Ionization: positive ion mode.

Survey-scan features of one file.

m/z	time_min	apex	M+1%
631.579	17.56	5.3e1	-
526.528	17.56	5.1e1	-
711.676	17.56	2.5e1	-
498.492	17.56	2.4e1	-
682.603	17.57	3.4e1	-
532.478	17.57	2.4e1	-
567.556	17.58	5.3e1	-
680.679	17.58	4.2e1	-
102.129	17.58	3.8e1	-
429.300	17.58	2.5e1	-
393.292	17.58	1.3e1	-
553.542	17.59	4.5e1	-
357.264	17.59	3.9e1	-
626.535	17.59	2.9e1	-
473.343	17.59	2.7e1	-
599.511	17.59	2.4e1	-
764.539	17.60	5.2e1	-
401.285	17.60	4.5e1	-
443.321	17.60	4.5e1	-
145.986	17.60	4.0e1	-
558.482	17.60	2.7e1	-
424.351	17.60	1.7e1	-
261.131	17.60	1.7e1	-
643.575	17.61	4.8e1	-
597.598	17.61	3.2e1	-
635.618	17.61	5.8e1	-
710.670	17.61	4.6e1	-
573.493	17.61	4.1e1	-
445.304	17.61	3.7e1	-
537.507	17.62	3.9e1	-
719.535	17.62	3.4e1	-
413.267	17.62	3.1e1	-
697.616	17.62	3.0e1	-
459.327	17.62	2.5e1	-
717.540	17.62	1.8e1	-
747.524	17.62	1.6e1	-
135.007	17.62	1.3e1	-
645.587	17.63	5.8e1	-
657.594	17.63	5.4e1	-
265.961	17.63	5.1e1	-
716.679	17.63	4.6e1	-
687.642	17.63	4.0e1	-
571.468	17.63	2.9e1	-
226.950	17.64	6.0e1	-
540.531	17.64	6.0e1	-
702.675	17.64	5.4e1	-
700.642	17.64	4.5e1	-
781.174	17.64	2.3e1	-
577.535	17.65	5.7e1	-
588.541	17.65	5.3e1	-
696.647	17.65	5.3e1	-
714.646	17.65	4.5e1	-
129.987	17.65	3.7e1	-
570.578	17.65	3.5e1	-
682.619	17.65	3.5e1	-
401.276	17.65	2.7e1	-
371.267	17.65	2.6e1	-
762.745	17.65	2.1e1	-
362.924	17.65	1.8e1	-
704.679	17.66	6.0e1	-
589.534	17.66	5.2e1	-
656.598	17.66	5.0e1	-
560.513	17.66	3.8e1	-
546.494	17.66	3.2e1	-
497.468	17.66	1.9e1	-
672.618	17.67	5.9e1	-
628.557	17.67	5.3e1	-
699.620	17.67	2.7e1	-
524.509	17.67	5.3e1	-
670.608	17.67	4.8e1	-
537.499	17.67	4.7e1	-
584.583	17.67	3.3e1	-
506.457	17.67	2.5e1	-
518.445	17.67	2.1e1	-
595.589	17.68	4.8e1	-
519.463	17.68	2.8e1	-
529.424	17.68	2.6e1	-
501.390	17.68	2.1e1	-
102.085	17.68	2.0e1	-
415.294	17.68	1.7e1	-
124.088	17.68	1.1e1	-
615.550	17.69	4.8e1	-
661.595	17.69	4.6e1	-
666.677	17.69	4.6e1	-
445.319	17.69	2.5e1	-
641.562	17.70	5.2e1	-
685.429	17.70	2.6e1	-
653.541	17.70	2.0e1	-
454.382	17.70	1.7e1	-
563.525	17.71	5.6e1	-
671.598	17.71	4.9e1	-
637.638	17.71	4.7e1	-
547.488	17.71	4.6e1	-
687.619	17.71	4.1e1	-
572.494	17.71	3.5e1	-
493.452	17.71	2.6e1	-
542.432	17.71	2.0e1	-
497.478	17.71	1.9e1	-
475.375	17.71	1.8e1	-
135.004	17.71	1.1e1	-
581.567	17.72	5.9e1	-
601.521	17.72	5.6e1	-
509.467	17.72	3.3e1	-
694.672	17.72	5.5e1	-
721.650	17.72	3.4e1	-
740.660	17.72	3.2e1	-
694.484	17.72	2.8e1	-
406.333	17.72	2.8e1	-
506.466	17.72	2.4e1	-
665.410	17.72	1.2e1	-
548.505	17.73	5.0e1	-
522.489	17.73	4.3e1	-
713.670	17.73	1.8e1	-
526.412	17.73	1.7e1	-
665.630	17.74	5.5e1	-
643.579	17.74	5.3e1	-
561.498	17.74	5.2e1	-
684.621	17.74	5.1e1	-
700.632	17.74	4.4e1	-
526.518	17.74	4.2e1	-
539.521	17.74	4.2e1	-
573.499	17.74	4.0e1	-
726.666	17.74	3.6e1	-
440.355	17.74	2.7e1	-
702.522	17.74	2.1e1	-
535.483	17.75	4.3e1	-
521.474	17.75	3.8e1	-
663.433	17.75	3.3e1	-
506.448	17.75	3.1e1	-
495.453	17.75	2.4e1	-
542.550	17.75	2.2e1	-
504.434	17.75	2.2e1	-
341.260	17.75	2.0e1	-
600.536	17.76	5.6e1	-
532.473	17.77	3.8e1	-
357.262	17.77	3.2e1	-
313.233	17.77	2.5e1	-
443.321	17.77	1.8e1	-
421.334	17.77	1.3e1	-
136.023	17.77	1.3e1	-
589.529	17.78	6.0e1	-
642.574	17.78	5.7e1	-
560.505	17.78	5.1e1	-
553.536	17.78	5.1e1	-
496.467	17.78	3.6e1	-
523.486	17.78	3.4e1	-
764.542	17.78	2.5e1	-
771.656	17.78	1.8e1	-
692.677	17.78	5.6e1	-
677.640	17.78	3.5e1	-
391.274	17.78	2.9e1	-
601.529	17.79	5.1e1	-
690.687	17.80	4.7e1	-
767.541	17.81	2.7e1	-
100.110	17.82	5.0e1	-
259.881	17.83	5.9e1	-
201.974	17.83	5.8e1	-
139.926	17.83	3.8e1	-
256.905	17.83	5.9e1	-
160.954	17.83	4.0e1	-
124.959	17.83	3.7e1	-
108.962	17.83	2.1e1	-
126.966	17.84	3.7e1	-
155.977	17.84	2.5e1	-
163.994	17.84	1.9e1	-
425.752	17.85	3.7e1	-
112.961	17.86	4.8e1	-
429.740	17.87	2.5e1	-
139.467	17.87	2.1e1	-
396.734	17.88	4.5e1	-
427.749	17.88	3.0e1	-
413.733	17.88	2.5e1	-
127.966	17.88	1.7e1	-
442.750	17.88	1.5e1	-
174.955	17.88	4.4e1	-
314.809	17.88	2.0e1	-
414.739	17.88	1.9e1	-
348.778	17.90	2.2e1	-
214.885	17.90	2.1e1	-
129.960	17.90	1.8e1	-
527.659	17.90	1.4e1	-
259.887	17.91	4.5e1	-
183.960	17.91	2.1e1	-
375.783	17.91	1.5e1	-
274.859	17.92	3.6e1	-
391.786	17.93	1.6e1	-
114.969	17.94	5.5e1	-
145.931	17.94	4.6e1	-
110.518	17.94	3.6e1	-
158.001	17.94	3.4e1	-
184.983	17.94	3.2e1	-
421.783	17.94	2.0e1	-
111.523	17.94	1.3e1	-
137.979	17.94	3.9e1	-
130.006	17.94	2.7e1	-
294.861	17.94	2.5e1	-
127.456	17.94	1.6e1	-
180.996	17.94	1.6e1	-
266.882	17.94	7.6e0	-
115.968	17.95	5.0e1	-
